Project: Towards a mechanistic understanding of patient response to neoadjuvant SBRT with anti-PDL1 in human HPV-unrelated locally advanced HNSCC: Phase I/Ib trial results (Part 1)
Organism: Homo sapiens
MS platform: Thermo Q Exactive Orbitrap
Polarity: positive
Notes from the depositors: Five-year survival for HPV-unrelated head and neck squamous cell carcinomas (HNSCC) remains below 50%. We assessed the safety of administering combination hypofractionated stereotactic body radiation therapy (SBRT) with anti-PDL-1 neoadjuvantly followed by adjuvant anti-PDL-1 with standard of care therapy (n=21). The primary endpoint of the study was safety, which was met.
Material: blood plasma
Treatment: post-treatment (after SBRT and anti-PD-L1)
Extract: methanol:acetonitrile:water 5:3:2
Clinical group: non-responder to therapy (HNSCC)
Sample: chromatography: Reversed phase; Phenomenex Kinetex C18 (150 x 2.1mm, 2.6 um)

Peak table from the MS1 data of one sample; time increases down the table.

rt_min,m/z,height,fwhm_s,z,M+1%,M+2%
0.65,172.977,2.9e5,2,-,-,-
0.65,192.039,2.7e5,1,-,-,-
0.65,113.035,2.6e5,1,-,-,-
0.65,231.097,2.5e5,2,-,-,-
0.65,250.973,2.5e5,1,-,-,-
0.65,178.086,2.2e5,1,-,-,-
0.65,170.079,1.8e5,2,-,-,-
0.65,215.016,1.7e5,1,-,-,-
0.65,111.537,1.5e5,2,-,-,-
0.65,80.050,1.5e5,3,-,-,-
0.65,154.084,1.4e5,1,-,-,-
0.65,214.051,1.2e5,2,-,-,-
0.65,149.045,1.1e5,3,-,-,-
0.66,232.154,3.1e5,2,-,-,-
0.66,224.128,2.4e5,2,-,-,-
0.66,152.071,2.3e5,4,-,-,-
0.66,209.092,2.2e5,2,-,-,-
0.66,310.976,1.5e5,3,-,-,-
0.66,210.050,1.4e5,2,-,-,-
0.66,277.104,1.2e5,2,-,-,-
0.66,154.990,1.1e5,3,-,-,-
0.66,298.052,8.2e4,3,-,-,-
0.67,261.130,3.2e5,2,-,-,-
0.67,260.106,3.1e5,2,-,-,-
0.67,241.104,3.0e5,3,-,-,-
0.67,126.022,3.0e5,4,-,-,-
0.67,279.056,2.9e5,3,-,-,-
0.67,238.862,2.6e5,2,-,-,-
0.67,265.023,2.5e5,3,-,-,-
0.67,199.990,2.4e5,3,-,-,-
0.67,215.964,2.4e5,3,-,-,-
0.67,246.090,2.3e5,6,-,-,-
0.67,162.058,2.2e5,2,-,-,-
0.67,236.095,2.2e5,7,-,-,-
0.67,97.534,2.0e5,2,-,-,-
0.67,295.030,2.0e5,3,-,-,-
0.67,158.003,2.0e5,2,-,-,-
0.67,309.130,1.8e5,7,-,-,-
0.67,227.079,1.6e5,2,-,-,-
0.67,256.820,1.4e5,3,-,-,-
0.67,157.061,1.3e5,6,-,-,-
0.67,110.020,1.2e5,2,-,-,-
0.67,249.045,1.0e5,3,-,-,-
0.67,317.012,1.0e5,1,-,-,-
0.67,182.985,1.0e5,2,-,-,-
0.67,100.113,9.8e4,3,-,-,-
0.67,100.917,9.4e4,3,-,-,-
0.67,199.046,8.6e4,3,-,-,-
0.67,100.076,3.3e5,17,-,-,-
0.67,101.071,3.0e5,8,-,-,-
0.67,273.048,2.9e5,3,-,-,-
0.67,199.068,2.8e5,4,-,-,-
0.67,140.903,2.6e5,3,-,-,-
0.67,171.076,2.3e5,7,-,-,-
0.67,222.888,2.2e5,2,-,-,-
0.67,380.969,1.4e5,1,-,-,-
0.67,274.839,1.2e5,2,-,-,-
0.67,195.087,1.2e5,49,-,-,-
0.67,240.859,9.5e4,2,-,-,-
0.67,287.063,8.7e4,3,-,-,-
0.67,258.865,8.1e4,1,-,-,-
0.67,296.821,7.8e4,1,-,-,-
0.67,312.952,7.7e4,2,-,-,-
0.67,290.813,7.5e4,1,-,-,-
0.67,115.076,7.3e4,37,-,-,-
0.68,75.064,1.7e5,7,-,-,-
0.68,276.836,7.4e4,1,-,-,-
0.68,262.906,2.7e5,2,-,-,-
0.68,338.985,2.7e5,2,-,-,-
0.68,278.880,2.5e5,3,-,-,-
0.68,180.086,1.5e5,4,-,-,-
0.68,582.206,1.5e5,3,1,60,-
0.68,182.902,1.2e5,2,-,-,-
0.68,160.920,1.1e5,2,-,-,-
0.68,183.974,1.1e5,2,-,-,-
0.68,237.024,1.0e5,2,-,-,-
0.68,112.076,8.6e4,38,-,-,-
0.68,656.225,8.5e4,2,-,-,-
0.68,213.084,6.0e4,3,-,-,-
0.68,158.154,5.6e4,12,-,-,-
0.68,185.128,5.5e4,4,-,-,-
0.69,86.061,2.1e5,19,-,-,-
0.69,163.060,1.2e5,8,-,-,-
0.69,508.188,9.9e4,5,-,-,-
0.69,294.854,7.7e4,2,-,-,-
0.69,98.061,6.4e4,35,-,-,-
0.69,215.042,5.1e4,2,-,-,-
0.69,75.101,4.2e4,6,-,-,-
0.69,230.096,3.6e4,1,-,-,-
0.70,110.060,2.6e5,42,-,-,-
0.70,271.089,1.9e5,6,-,-,-
0.70,97.077,1.4e5,8,-,-,-
0.70,218.984,1.4e5,5,-,-,-
0.70,227.063,1.3e5,5,-,-,-
0.70,345.962,1.0e5,4,-,-,-
0.70,261.037,7.5e4,3,-,-,-
0.70,361.936,5.1e4,2,-,-,-
0.70,113.108,4.7e4,4,-,-,-
0.70,347.959,4.3e4,2,-,-,-
0.71,131.010,3.1e5,4,-,-,-
